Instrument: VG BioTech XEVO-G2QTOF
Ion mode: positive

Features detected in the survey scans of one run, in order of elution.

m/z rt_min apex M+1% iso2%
182.959 10.46 5.3e2 - -
178.990 10.46 3.8e2 - -
88.076 10.46 3.6e2 - -
143.958 10.46 3.8e2 - -
132.531 10.46 3.8e2 - -
109.523 10.47 3.4e2 - -
575.508 10.47 4.0e2 - -
284.913 10.48 7.8e2 - -
243.886 10.48 3.7e2 - -
143.960 10.48 5.7e2 - -
142.991 10.48 5.1e2 - -
156.994 10.48 4.2e2 - -
195.994 10.48 3.8e2 - -
114.018 10.49 4.2e2 - -
256.916 10.50 3.9e2 - -
158.963 10.50 5.9e2 - -
186.957 10.51 3.5e2 - -
144.983 10.51 3.6e2 - -
575.499 10.52 3.4e2 - -
195.994 10.53 4.0e2 - -
201.978 10.53 4.0e2 - -
178.992 10.53 4.6e2 - -
90.495 10.54 4.4e2 - -
182.963 10.55 7.6e2 - -
243.889 10.55 4.0e2 - -
154.970 10.55 3.5e2 - -
92.502 10.56 3.5e2 - -
286.906 10.56 4.4e2 - -
256.917 10.56 3.7e2 - -
575.506 10.56 5.6e2 - -
408.267 10.56 3.9e2 - -
114.020 10.56 4.1e2 - -
171.150 10.57 4.8e2 - -
195.994 10.57 4.9e2 - -
160.982 10.57 3.5e2 - -
409.271 10.58 4.4e2 - -
89.504 10.58 4.2e2 - -
90.499 10.58 7.2e2 - -
186.960 10.58 3.5e2 - -
144.984 10.59 4.1e2 - -
284.910 10.59 7.9e2 - -
182.986 10.59 4.4e2 - -
178.991 10.59 3.7e2 - -
256.917 10.60 4.3e2 - -
98.512 10.60 3.7e2 - -
102.131 10.60 3.6e2 - -
89.508 10.60 6.3e2 - -
132.532 10.60 4.9e2 - -
195.995 10.61 4.4e2 - -
149.020 10.61 3.9e2 - -
91.500 10.61 3.9e2 - -
160.986 10.61 3.5e2 - -
286.907 10.61 3.8e2 - -
114.017 10.61 5.1e2 - -
201.974 10.61 3.5e2 - -
109.522 10.62 3.5e2 - -
176.953 10.62 4.3e2 - -
153.960 10.62 3.6e2 - -
158.961 10.63 4.1e2 - -
201.978 10.63 3.6e2 - -
131.534 10.63 6.5e2 - -
160.984 10.63 4.5e2 - -
142.991 10.63 4.1e2 - -
186.957 10.63 3.6e2 - -
228.237 10.64 3.9e2 - -
115.965 10.64 3.9e2 - -
99.513 10.64 5.7e2 - -
182.984 10.64 4.9e2 - -
171.150 10.64 4.8e2 - -
243.885 10.64 3.4e2 - -
143.960 10.65 5.0e2 - -
89.509 10.65 3.6e2 - -
90.499 10.66 5.6e2 - -
243.885 10.66 4.6e2 - -
114.017 10.66 3.9e2 - -
228.232 10.66 4.9e2 - -
174.957 10.67 4.8e2 - -
89.505 10.67 4.4e2 - -
102.128 10.67 6.7e2 - -
178.992 10.67 4.9e2 - -
158.964 10.67 4.3e2 - -
153.960 10.67 3.8e2 - -
575.504 10.67 4.9e2 30 -
89.509 10.67 4.4e2 - -
195.994 10.68 4.1e2 - -
140.997 10.69 7.4e2 - -
195.997 10.69 3.8e2 - -
243.885 10.69 3.9e2 - -
144.985 10.70 3.9e2 - -
286.909 10.70 3.7e2 - -
89.508 10.71 4.1e2 - -
143.961 10.71 3.6e2 - -
90.502 10.71 5.7e2 - -
575.508 10.71 3.9e2 - -
186.957 10.73 4.2e2 - -
140.998 10.74 5.0e2 - -
284.910 10.74 4.9e2 - -
91.503 10.75 6.1e2 - -
575.506 10.75 5.6e2 - -
140.994 10.75 4.0e2 - -
156.993 10.75 3.5e2 - -
110.521 10.76 3.9e2 - -
182.964 10.77 4.3e2 - -
186.984 10.77 5.8e2 - -
186.956 10.77 3.6e2 - -
223.991 10.78 5.7e2 - -
99.093 10.78 3.8e2 - -
89.507 10.78 6.0e2 - -
158.962 10.78 4.4e2 - -
149.025 10.79 5.7e2 - -
284.915 10.81 6.5e2 - -
91.506 10.81 6.0e2 - -
184.984 10.82 6.8e2 - -
577.520 10.82 3.7e2 - -
284.911 10.83 5.9e2 - -
182.963 10.83 4.0e2 - -
368.422 10.84 4.4e2 - -
576.511 10.84 3.4e2 - -
102.129 10.85 6.0e2 - -
750.517 10.85 4.3e2 - -
199.182 10.86 4.1e2 - -
575.507 10.86 7.0e2 - -
577.525 10.86 3.5e2 - -
207.160 10.87 4.4e2 - -
198.185 10.89 3.5e2 - -
671.271 10.89 6.6e2 - -
214.090 10.89 3.7e2 - -
182.963 10.89 5.3e2 - -
329.161 10.89 7.4e2 18 -
223.990 10.89 6.3e2 - -
284.912 10.89 4.8e2 - -
750.513 10.90 7.3e2 - -
628.431 10.90 4.8e2 - -
613.412 10.90 4.1e2 38 -
361.223 10.90 3.8e2 - -
90.507 10.90 4.6e2 - -
174.130 10.90 4.3e2 - -
223.988 10.90 7.2e2 - -
595.399 10.90 5.9e2 29 -
645.437 10.90 5.3e2 - -
193.161 10.90 3.4e2 - -
146.979 10.91 6.4e2 - -
751.515 10.91 4.6e2 - -
778.543 10.91 3.5e2 - -
273.100 10.91 3.4e2 - -
133.082 10.93 4.4e2 - -
750.491 10.93 4.2e2 - -
267.268 10.93 3.7e2 - -
381.239 10.93 5.6e2 - -
383.255 10.93 3.5e2 - -
391.283 10.93 6.4e2 - -
85.077 10.93 4.5e2 - -
732.554 10.93 4.4e2 - -
254.247 10.93 4.2e2 - -
382.320 10.93 4.0e2 - -
339.347 10.94 5.7e2 - -
510.436 10.94 4.2e2 - -
174.131 10.94 6.1e2 - -
750.506 10.94 5.4e2 - -
617.420 10.94 5.2e2 59 -
466.413 10.94 5.0e2 - -
616.410 10.94 5.3e2 - -
171.139 10.94 4.5e2 - -
174.127 10.94 4.0e2 - -
421.356 10.94 3.9e2 - -
283.265 10.94 7.0e2 - -
606.249 10.94 5.4e2 - -
315.194 10.94 4.6e2 - -
190.954 10.94 4.2e2 - -
614.486 10.94 6.1e2 - -
657.296 10.94 6.0e2 - -
316.203 10.94 4.1e2 - -
199.170 10.95 4.4e2 - -
644.504 10.95 4.2e2 - -
633.417 10.95 3.5e2 - -
354.285 10.95 4.9e2 - -
163.111 10.95 3.9e2 - -
435.290 10.95 3.9e2 - -
614.497 10.95 3.5e2 - -
688.519 10.95 3.4e2 - -
151.093 10.95 4.2e2 - -
157.134 10.96 7.7e2 - -
136.023 10.96 5.8e2 - -
391.288 10.96 4.3e2 - -
219.175 10.96 3.4e2 - -
315.199 10.96 4.5e2 - -
601.486 10.96 3.6e2 - -
466.406 10.96 6.6e2 - -
166.136 10.96 3.6e2 - -
482.406 10.96 6.0e2 - -
382.318 10.96 5.5e2 25 -
428.338 10.96 5.1e2 - -
228.201 10.96 3.5e2 - -
510.440 10.96 3.5e2 - -
183.150 10.97 4.4e2 - -
283.266 10.97 5.8e2 - -
421.350 10.97 5.2e2 - -
571.464 10.97 4.3e2 - -
124.088 10.97 4.3e2 - -
584.477 10.97 5.3e2 30 -
